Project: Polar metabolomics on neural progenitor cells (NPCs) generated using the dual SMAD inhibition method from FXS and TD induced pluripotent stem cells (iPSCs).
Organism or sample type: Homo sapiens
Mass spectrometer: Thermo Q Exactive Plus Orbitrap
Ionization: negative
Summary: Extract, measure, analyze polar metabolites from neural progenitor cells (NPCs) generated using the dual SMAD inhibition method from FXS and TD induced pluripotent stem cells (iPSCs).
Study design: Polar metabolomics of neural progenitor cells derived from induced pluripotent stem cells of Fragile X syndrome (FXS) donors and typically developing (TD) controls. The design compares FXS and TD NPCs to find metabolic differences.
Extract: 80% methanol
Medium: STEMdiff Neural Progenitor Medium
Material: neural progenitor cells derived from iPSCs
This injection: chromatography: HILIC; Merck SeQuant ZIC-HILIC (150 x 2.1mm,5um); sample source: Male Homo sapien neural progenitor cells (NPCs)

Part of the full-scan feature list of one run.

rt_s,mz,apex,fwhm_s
617,401.061,9.5e6,13
617,303.084,3.6e7,11
617,285.073,1.1e7,10
617,489.077,1.6e6,9
621,106.040,2.2e7,6
624,78.958,3.8e6,14
627,289.068,2.1e6,8
628,174.946,1.2e6,46
631,107.035,1.4e7,17
631,83.024,8.4e6,42
631,168.980,6.3e6,12
631,91.029,5.4e6,30
631,81.044,2.3e6,53
631,195.007,1.7e6,12
631,94.003,1.5e6,6
631,138.066,1.5e6,49
636,236.023,1.6e6,10
639,254.991,1.9e6,13
640,106.040,4.1e7,4
640,107.035,1.9e7,11
640,109.039,1.2e7,43
640,83.024,1.1e7,33
640,132.056,9.2e6,13
640,145.051,7.9e6,13
640,91.029,6.6e6,19
640,122.035,5.5e6,13
640,148.051,4.9e6,14
640,131.035,4.9e6,13
640,136.051,4.9e6,13
640,134.035,4.5e6,13
640,92.024,4.3e6,30
640,82.028,4.2e6,49
640,163.062,4.1e6,13
640,105.045,3.7e6,11
640,121.051,3.7e6,13
640,157.051,3.5e6,13
640,120.056,3.5e6,13
640,133.051,3.4e6,11
640,118.040,3.4e6,11
640,107.024,3.1e6,13
640,159.067,3.0e6,13
640,93.008,3.0e6,11
640,108.019,3.0e6,13
640,171.067,2.9e6,13
640,175.062,2.8e6,13
640,150.066,2.8e6,14
640,130.040,2.8e6,13
640,81.044,2.7e6,56
640,124.050,2.7e6,40
640,110.035,2.3e6,32
640,82.040,2.3e6,36
640,186.078,2.3e6,13
640,95.024,2.3e6,30
640,90.008,2.2e6,11
640,99.019,2.1e6,32
640,162.066,2.0e6,13
640,125.034,2.0e6,16
640,149.046,2.0e6,13
640,189.077,2.0e6,13
640,187.062,1.8e6,13
640,111.019,1.7e6,14
640,97.039,1.7e6,32
640,177.077,1.6e6,13
640,161.046,1.6e6,11
640,202.073,1.6e6,13
640,137.035,1.6e6,32
640,160.051,1.6e6,11
640,94.003,1.5e6,9
640,146.035,1.5e6,13
640,172.062,1.5e6,13
640,74.023,1.5e6,185
640,173.046,1.4e6,13
640,144.056,1.4e6,13
640,164.046,1.4e6,13
640,150.030,1.3e6,13
640,198.078,1.3e6,13
640,119.024,1.3e6,13
640,116.024,1.3e6,13
640,173.082,1.2e6,13
640,152.046,1.2e6,37
640,146.071,1.2e6,30
640,138.030,1.2e6,14
640,123.019,1.1e6,13
641,166.974,1.3e6,10
644,93.033,2.2e6,32
646,147.067,1.8e6,37
646,305.069,1.6e6,10
646,633.128,1.2e6,10
646,611.146,1.3e7,10
649,247.057,3.4e6,7
650,96.959,1.6e7,6
653,106.040,2.2e7,6
653,100.998,2.1e6,6
654,194.927,2.7e6,7
657,482.962,4.5e6,13
660,106.040,2.8e7,7
660,91.029,4.5e6,11
660,134.035,2.9e6,6
660,120.055,2.4e6,55
660,118.040,2.2e6,40
660,121.040,1.8e6,56
661,191.019,7.4e7,17
661,111.007,6.8e6,16
661,89.023,4.0e6,14
661,294.994,1.9e6,22
661,85.028,1.5e6,10
663,173.008,5.7e6,11
663,129.018,3.1e6,11
663,78.958,2.1e6,14
663,372.971,1.3e6,30
668,338.989,1.1e7,16
677,106.040,1.9e7,4
679,78.958,2.0e6,10
685,106.040,2.4e7,7
686,89.023,3.9e6,63
686,78.958,1.8e6,13
687,107.035,1.2e7,39
687,91.029,4.0e6,23
687,136.050,2.6e6,27
687,173.008,1.3e6,13
695,91.029,2.7e6,10
695,422.088,1.2e6,9
719,107.035,1.0e7,13
719,91.029,3.4e6,27
739,106.040,1.9e7,10
742,78.958,1.2e6,17
744,153.066,2.1e6,19
744,172.957,1.6e6,30
746,107.035,1.1e7,24
746,91.029,3.6e6,21
746,134.035,2.5e6,37
752,89.023,3.7e6,23
755,110.023,2.3e6,9
755,216.051,1.8e6,11
755,105.045,1.7e6,7
755,240.051,6.2e6,13
756,320.062,7.8e7,13
756,302.052,3.1e7,13
756,159.527,2.1e6,10
757,663.116,1.9e6,10
759,342.044,2.6e6,16
759,93.033,2.2e6,124
765,106.040,2.0e7,12
765,107.024,1.6e6,19
766,145.097,1.1e6,24
768,96.968,2.2e6,138
768,121.028,1.8e6,99
775,91.029,2.3e6,7
779,106.040,1.6e7,9
779,91.029,2.7e6,7
781,89.023,3.6e6,47
785,106.040,1.3e7,4
789,173.103,8.4e6,24
789,131.081,1.4e6,23
794,121.028,2.0e6,78
802,122.035,2.6e6,6
805,107.035,1.1e7,26
807,105.045,2.0e6,62
808,94.979,6.5e6,95
808,89.023,3.4e6,49
815,106.040,1.7e7,10
819,106.040,2.5e7,13
834,91.029,4.3e6,47
834,120.055,2.6e6,68
834,105.045,2.3e6,32
835,122.035,4.8e6,16
835,134.035,3.7e6,89
841,136.050,3.7e6,68
844,106.040,1.9e7,6
854,91.029,4.3e6,20
854,89.023,2.9e6,7
863,89.023,2.9e6,13
867,120.055,2.1e6,10
876,122.035,3.9e6,36
877,89.023,3.1e6,69
881,106.040,3.0e7,12
881,122.035,5.1e6,6
881,121.040,2.3e6,89
893,107.035,1.6e7,120
893,145.051,7.0e6,125
893,122.035,4.7e6,14
893,131.035,4.1e6,85
893,118.040,3.0e6,131
893,133.051,2.9e6,131
893,105.045,2.9e6,75
893,175.062,2.7e6,104
893,157.051,2.6e6,130
893,159.067,2.4e6,131
893,130.040,2.4e6,131
893,93.008,2.0e6,22
893,162.066,2.0e6,105
893,189.077,1.9e6,127
893,147.067,1.9e6,131
893,90.008,1.8e6,10
893,187.062,1.8e6,104
893,161.046,1.8e6,102
893,164.046,1.6e6,71
893,137.035,1.6e6,85
893,160.051,1.5e6,79
893,119.024,1.5e6,63
